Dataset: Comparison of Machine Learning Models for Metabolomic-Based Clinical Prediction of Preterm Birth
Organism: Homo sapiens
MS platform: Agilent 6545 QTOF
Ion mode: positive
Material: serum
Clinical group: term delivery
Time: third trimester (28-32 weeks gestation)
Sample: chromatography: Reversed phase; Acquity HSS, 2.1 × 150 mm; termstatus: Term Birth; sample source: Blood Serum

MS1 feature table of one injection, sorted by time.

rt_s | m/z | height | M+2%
639 | 299.161 | 1.1e3 | -
639 | 316.666 | 1.0e3 | -
639 | 101.949 | 6.9e2 | -
639 | 142.976 | 6.7e2 | -
639 | 300.090 | 6.4e2 | -
639 | 927.619 | 5.0e2 | -
640 | 57.069 | 6.3e2 | -
640 | 464.313 | 8.9e2 | -
640 | 259.064 | 7.6e2 | -
640 | 69.994 | 2.1e3 | -
641 | 472.828 | 1.8e3 | -
641 | 687.438 | 5.6e2 | -
642 | 283.224 | 7.9e2 | -
642 | 693.474 | 2.0e3 | -
643 | 567.887 | 1.2e3 | -
643 | 327.250 | 7.7e2 | -
644 | 694.477 | 6.9e2 | -
644 | 570.867 | 1.6e3 | -
644 | 371.275 | 6.9e2 | -
645 | 570.365 | 2.8e3 | -
645 | 453.794 | 1.9e3 | -
645 | 450.814 | 1.4e3 | -
645 | 883.594 | 6.6e2 | -
645 | 397.197 | 6.1e2 | -
646 | 453.292 | 3.7e3 | -
647 | 451.315 | 7.2e2 | -
648 | 335.124 | 1.1e3 | -
648 | 665.425 | 7.4e2 | -
648 | 367.187 | 1.1e3 | -
649 | 665.927 | 5.1e2 | -
650 | 548.352 | 2.9e3 | -
650 | 545.875 | 1.5e3 | -
651 | 548.854 | 2.0e3 | -
651 | 438.788 | 5.3e2 | -
651 | 409.198 | 2.9e3 | -
652 | 431.279 | 2.4e3 | -
653 | 438.287 | 1.2e3 | -
654 | 431.780 | 1.0e3 | -
654 | 402.263 | 5.7e2 | -
654 | 314.304 | 1.5e3 | -
654 | 649.448 | 1.5e3 | -
655 | 269.247 | 1.2e3 | -
655 | 643.412 | 1.1e3 | -
655 | 343.223 | 5.5e2 | -
655 | 495.293 | 1.0e3 | -
655 | 640.935 | 5.4e2 | -
655 | 339.157 | 1.3e3 | 59
655 | 839.568 | 9.7e2 | -
655 | 428.801 | 8.9e2 | -
656 | 239.131 | 5.3e2 | -
656 | 643.914 | 6.6e2 | -
656 | 579.292 | 2.7e3 | -
657 | 324.216 | 2.5e3 | -
657 | 523.861 | 1.4e3 | -
657 | 317.114 | 5.6e2 | -
657 | 526.339 | 2.8e3 | -
657 | 409.198 | 2.8e3 | -
658 | 526.841 | 1.5e3 | -
658 | 411.092 | 1.0e3 | -
659 | 618.921 | 6.5e2 | -
661 | 331.187 | 2.8e3 | -
661 | 795.542 | 9.9e2 | -
662 | 621.399 | 1.2e3 | -
662 | 355.244 | 5.7e2 | -
662 | 340.393 | 5.3e2 | -
663 | 409.265 | 1.3e3 | -
664 | 504.326 | 2.8e3 | -
664 | 409.767 | 6.9e2 | -
664 | 605.421 | 5.9e2 | -
665 | 501.848 | 1.2e3 | -
665 | 327.229 | 2.3e3 | -
666 | 599.888 | 8.6e2 | -
666 | 502.349 | 7.0e2 | -
666 | 596.908 | 7.6e2 | -
667 | 283.224 | 3.0e3 | -
668 | 599.386 | 1.6e3 | -
672 | 361.176 | 2.4e3 | -
672 | 482.314 | 2.4e3 | -
673 | 479.835 | 1.2e3 | -
674 | 577.373 | 1.5e3 | -
674 | 751.516 | 8.6e2 | -
674 | 574.895 | 7.8e2 | -
674 | 366.206 | 1.1e3 | -
675 | 313.213 | 5.4e2 | -
676 | 349.176 | 1.3e3 | -
678 | 507.328 | 5.4e2 | -
678 | 439.188 | 1.5e3 | 39
678 | 190.599 | 5.3e2 | -
679 | 385.168 | 9.4e2 | -
679 | 509.307 | 5.6e2 | -
679 | 211.112 | 9.2e2 | -
679 | 463.302 | 6.4e2 | -
680 | 460.300 | 1.5e3 | -
680 | 555.360 | 1.5e3 | -
681 | 467.307 | 1.1e3 | -
681 | 552.882 | 8.2e2 | -
681 | 457.822 | 6.8e2 | -
682 | 105.953 | 8.2e2 | -
682 | 419.275 | 5.1e2 | -
682 | 391.186 | 1.0e3 | -
682 | 460.801 | 7.1e2 | -
682 | 553.383 | 5.9e2 | -
683 | 555.862 | 9.1e2 | -
683 | 707.490 | 5.5e2 | -
685 | 361.177 | 1.9e3 | -
685 | 650.420 | 5.7e2 | -
686 | 533.849 | 6.3e2 | -
686 | 438.287 | 5.4e2 | -
687 | 605.421 | 5.3e2 | -
687 | 350.304 | 5.1e2 | -
688 | 305.246 | 6.8e2 | -
688 | 327.228 | 3.3e3 | -
688 | 723.427 | 2.8e3 | -
688 | 184.986 | 1.9e3 | -
688 | 561.396 | 7.6e2 | -
689 | 186.981 | 8.5e2 | -
689 | 487.337 | 7.6e2 | -
689 | 309.222 | 5.1e2 | -
689 | 505.349 | 7.3e2 | -
689 | 489.353 | 6.4e2 | -
689 | 133.930 | 5.5e2 | -
689 | 99.969 | 5.3e2 | -
689 | 140.995 | 5.0e2 | -
689 | 321.239 | 2.5e3 | -
690 | 517.370 | 6.4e2 | -
690 | 431.275 | 6.0e2 | -
690 | 524.370 | 6.5e2 | -
690 | 107.966 | 5.1e2 | -
691 | 325.213 | 1.9e3 | -
692 | 303.230 | 1.0e3 | -
692 | 233.190 | 5.7e2 | -
692 | 275.240 | 5.2e2 | -
693 | 530.869 | 6.0e2 | -
693 | 533.347 | 1.0e3 | -
693 | 438.287 | 6.9e2 | -
693 | 473.343 | 6.1e2 | -
693 | 628.407 | 5.8e2 | -
694 | 429.317 | 7.9e2 | -
697 | 512.502 | 2.0e3 | -
698 | 511.835 | 6.6e2 | -
699 | 508.856 | 6.6e2 | -
700 | 425.213 | 7.0e2 | -
700 | 511.334 | 1.0e3 | -
700 | 606.394 | 6.0e2 | -
705 | 297.240 | 3.3e3 | -
706 | 341.265 | 1.1e3 | -
707 | 111.117 | 9.3e2 | -
707 | 199.169 | 1.2e3 | -
707 | 584.381 | 5.5e2 | -
707 | 332.279 | 7.5e2 | -
708 | 481.348 | 5.2e2 | -
708 | 489.321 | 7.6e2 | -
709 | 496.830 | 6.6e2 | -
709 | 465.354 | 5.3e2 | -
711 | 496.329 | 9.6e2 | -
712 | 545.365 | 5.7e2 | -
713 | 562.367 | 5.4e2 | -
715 | 279.231 | 5.2e2 | -
715 | 335.150 | 1.2e3 | -
715 | 337.148 | 5.7e2 | -
716 | 473.286 | 8.2e2 | -
716 | 496.361 | 5.4e2 | -
717 | 466.533 | 9.1e2 | -
718 | 467.307 | 5.7e2 | -
719 | 311.254 | 1.8e3 | -
720 | 564.606 | 1.0e3 | -
720 | 355.281 | 1.2e3 | -
720 | 350.304 | 6.4e2 | -
721 | 305.246 | 8.5e2 | -
721 | 327.228 | 2.3e3 | -
721 | 347.195 | 5.9e2 | -
722 | 540.534 | 3.0e3 | -
722 | 489.354 | 2.7e3 | -
722 | 509.380 | 2.6e3 | -
722 | 531.364 | 1.2e3 | -
722 | 511.336 | 8.4e2 | -
722 | 421.110 | 6.7e2 | -
722 | 226.951 | 2.9e3 | -
722 | 90.976 | 1.5e3 | -
722 | 491.368 | 1.1e3 | -
722 | 487.338 | 8.8e2 | -
722 | 463.338 | 8.6e2 | -
722 | 460.362 | 7.3e2 | -
722 | 489.097 | 5.7e2 | -
722 | 513.352 | 5.5e2 | -
722 | 459.268 | 1.7e3 | -
722 | 158.964 | 1.5e3 | -
722 | 461.322 | 8.6e2 | -
722 | 326.162 | 8.2e2 | -
722 | 266.172 | 5.2e2 | -
723 | 533.380 | 1.1e3 | -
723 | 140.068 | 8.6e2 | -
723 | 507.364 | 6.5e2 | -
723 | 485.321 | 6.3e2 | -
723 | 313.213 | 6.6e2 | -
724 | 485.111 | 1.6e3 | 31
724 | 475.338 | 8.3e2 | -
725 | 531.381 | 5.6e2 | -
726 | 487.358 | 5.9e2 | -
728 | 443.332 | 7.0e2 | -
